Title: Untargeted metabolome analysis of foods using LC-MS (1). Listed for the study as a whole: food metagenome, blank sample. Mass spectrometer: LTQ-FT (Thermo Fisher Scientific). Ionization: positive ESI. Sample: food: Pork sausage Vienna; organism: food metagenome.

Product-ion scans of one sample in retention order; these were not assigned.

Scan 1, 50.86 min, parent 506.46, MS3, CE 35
strong (>30%): 447.313
weak (<5%): 418.202 393.744

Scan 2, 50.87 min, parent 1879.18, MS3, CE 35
strong (>30%): 1865.159 1065.865 1764.721 809.943 1813.426
medium (5-30%): 1839.368 1610.384 1869.861 1822.663 1782.044 1675.308 1845.370 1285.959

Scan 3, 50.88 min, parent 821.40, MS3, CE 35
strong (>30%): 271.493 787.050 404.706

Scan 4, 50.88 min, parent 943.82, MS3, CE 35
strong (>30%): 836.951 855.669 741.932 901.750 739.443 604.043 894.683 849.961 923.435 796.640 886.219 490.801 728.045 481.487 797.584 653.544 886.842
medium (5-30%): 790.037

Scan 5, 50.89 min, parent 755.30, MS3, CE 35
strong (>30%): 591.159 534.065 667.596 604.279 730.074 702.113 641.866 338.803
medium (5-30%): 684.616 359.180 292.288 504.908 236.923 430.107 447.114

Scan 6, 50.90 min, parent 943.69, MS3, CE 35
strong (>30%): 855.914 759.187 666.586 746.840
medium (5-30%): 790.921 931.297 886.175 850.187 788.492 856.887 900.287 703.037 898.163 879.919 702.313 547.418 595.949 928.212

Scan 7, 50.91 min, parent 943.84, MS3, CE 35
strong (>30%): 856.015 891.341 878.892
medium (5-30%): 886.935 547.558 886.073 796.496 919.766 841.134 701.740 879.951 494.876 653.027 485.983 533.577 790.425 625.442 709.597

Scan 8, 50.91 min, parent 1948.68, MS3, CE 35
strong (>30%): 1873.866 1939.758 1941.545 1936.499 1844.072 1861.971 1700.066
medium (5-30%): 1858.966 1610.701 1811.204 1908.729 1889.498 1846.506 1927.819 1742.887 1847.355 1851.321
weak (<5%): 1937.397

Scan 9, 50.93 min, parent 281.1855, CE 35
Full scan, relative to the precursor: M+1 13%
strong (>30%): 234.125
medium (5-30%): 201.099 235.115

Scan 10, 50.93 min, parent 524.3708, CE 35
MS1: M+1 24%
strong (>30%): 506.404
medium (5-30%): 184.089

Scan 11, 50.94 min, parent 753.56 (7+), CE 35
strong (>30%): 1993.957 821.631 1903.224 818.106 887.199 934.671 933.970 959.130
medium (5-30%): 1913.006 893.801 767.412 739.914 1984.468 768.101 796.451 846.787 800.440 864.371

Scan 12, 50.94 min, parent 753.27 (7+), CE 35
strong (>30%): 1967.255 821.430 767.383
medium (5-30%): 887.224 1909.320 934.192 1939.407 1989.125 698.910 818.111 959.081 795.988 800.341 787.190 1871.116 1999.612 846.179 822.538
